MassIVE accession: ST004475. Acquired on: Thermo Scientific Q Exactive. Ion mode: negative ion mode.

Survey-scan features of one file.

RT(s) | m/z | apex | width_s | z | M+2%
425 | 242.052 | 3.9e4 | 15 | - | -
425 | 249.841 | 3.8e4 | 25 | - | -
425 | 250.145 | 2.8e4 | 160 | - | -
427 | 404.105 | 8.1e4 | 14 | - | -
427 | 125.945 | 7.6e4 | 8 | - | -
427 | 121.072 | 3.1e4 | 34 | - | -
427 | 241.217 | 2.7e4 | 49 | - | -
428 | 83.001 | 4.3e4 | 4 | - | -
428 | 132.966 | 4.2e4 | 4 | - | -
429 | 341.109 | 2.5e5 | 16 | - | -
429 | 116.979 | 7.8e4 | 11 | - | -
429 | 125.855 | 7.6e4 | 7 | - | -
429 | 74.033 | 3.0e4 | 26 | - | -
429 | 180.059 | 6.7e4 | 14 | - | -
430 | 99.009 | 1.6e5 | 10 | - | -
431 | 193.035 | 2.0e5 | 16 | - | -
431 | 122.025 | 1.6e5 | 38 | - | -
431 | 123.947 | 8.5e4 | 4 | - | -
431 | 125.946 | 6.6e4 | 4 | - | -
431 | 342.112 | 3.2e4 | 17 | - | -
431 | 221.067 | 2.8e4 | 65 | - | -
432 | 129.019 | 2.6e5 | 65 | - | -
432 | 166.014 | 3.3e5 | 35 | - | -
432 | 140.963 | 2.5e5 | 7 | - | -
432 | 117.060 | 8.1e4 | 3 | - | -
432 | 182.922 | 4.6e4 | 18 | - | -
433 | 212.093 | 1.1e5 | 8 | - | -
433 | 123.946 | 1.1e5 | 27 | - | -
434 | 141.071 | 3.3e5 | 8 | - | -
435 | 123.947 | 8.8e4 | 8 | - | -
435 | 125.946 | 6.6e4 | 8 | - | -
436 | 784.149 | 2.8e4 | 11 | - | -
438 | 143.035 | 4.5e4 | 195 | - | -
439 | 182.921 | 2.7e4 | 7 | - | -
440 | 217.836 | 1.4e5 | 122 | - | -
440 | 224.803 | 2.6e5 | 55 | - | -
440 | 171.848 | 3.6e4 | 51 | - | -
441 | 225.796 | 1.7e5 | 37 | - | -
441 | 145.990 | 5.5e4 | 8 | - | -
441 | 185.155 | 3.6e4 | 124 | - | -
441 | 123.858 | 1.1e5 | 10 | - | -
441 | 125.855 | 8.3e4 | 22 | - | -
441 | 228.799 | 3.4e4 | 49 | - | -
441 | 182.922 | 2.7e4 | 5 | - | -
442 | 212.835 | 3.2e5 | 41 | - | -
442 | 221.800 | 3.2e5 | 39 | - | -
442 | 227.794 | 3.9e4 | 35 | - | -
443 | 134.866 | 2.4e5 | 31 | - | -
443 | 87.045 | 1.0e5 | 100 | - | -
444 | 214.833 | 2.8e5 | 41 | - | -
444 | 140.963 | 3.1e5 | 4 | - | -
446 | 216.830 | 9.1e4 | 24 | - | -
446 | 332.034 | 5.0e4 | 22 | - | -
446 | 124.899 | 3.7e4 | 50 | - | -
446 | 132.038 | 2.7e4 | 49 | - | -
447 | 146.103 | 1.2e5 | 5 | - | -
447 | 169.850 | 1.1e5 | 112 | - | -
447 | 123.947 | 1.0e5 | 5 | - | -
447 | 288.120 | 8.1e4 | 11 | - | -
447 | 337.063 | 8.0e4 | 8 | - | -
447 | 182.009 | 5.5e4 | 11 | - | -
447 | 290.023 | 5.3e4 | 19 | - | -
447 | 151.061 | 3.1e4 | 107 | - | -
447 | 169.031 | 2.8e4 | 17 | - | -
447 | 359.045 | 5.8e4 | 10 | - | -
448 | 250.031 | 2.2e5 | 20 | - | -
448 | 315.081 | 9.6e4 | 8 | - | -
448 | 123.858 | 8.2e4 | 11 | - | -
448 | 98.056 | 4.0e4 | 12 | - | -
449 | 159.030 | 3.4e4 | 61 | - | -
449 | 113.989 | 2.7e4 | 105 | - | -
449 | 231.023 | 1.7e5 | 10 | - | -
449 | 97.994 | 4.0e4 | 10 | - | -
450 | 228.049 | 1.7e5 | 15 | - | -
450 | 519.075 | 5.5e4 | 14 | - | -
450 | 475.111 | 4.0e4 | 11 | - | -
450 | 144.030 | 3.6e4 | 10 | - | -
450 | 123.989 | 3.5e4 | 87 | - | -
450 | 244.014 | 2.8e4 | 17 | - | -
450 | 430.390 | 2.8e4 | 106 | - | -
450 | 140.963 | 2.8e5 | 9 | - | -
450 | 100.040 | 2.9e4 | 13 | - | -
450 | 541.057 | 2.9e4 | 12 | - | -
451 | 497.093 | 7.2e4 | 9 | - | -
451 | 153.092 | 3.0e4 | 11 | - | -
451 | 271.119 | 3.0e4 | 30 | - | -
452 | 136.024 | 2.8e4 | 12 | - | -
453 | 206.058 | 4.2e4 | 11 | - | -
453 | 157.123 | 1.7e5 | 196 | - | -
453 | 664.117 | 6.5e4 | 8 | - | -
453 | 97.994 | 5.0e4 | 19 | - | -
454 | 133.063 | 3.2e5 | 7 | - | -
454 | 305.904 | 7.7e4 | 6 | - | -
454 | 344.032 | 4.4e4 | 17 | - | -
455 | 304.061 | 1.0e5 | 13 | - | -
455 | 307.073 | 6.7e4 | 17 | - | -
455 | 307.075 | 6.1e4 | 16 | - | -
455 | 305.045 | 3.6e4 | 17 | - | -
456 | 272.089 | 2.0e5 | 14 | 1 | -
456 | 217.992 | 3.7e4 | 17 | - | -
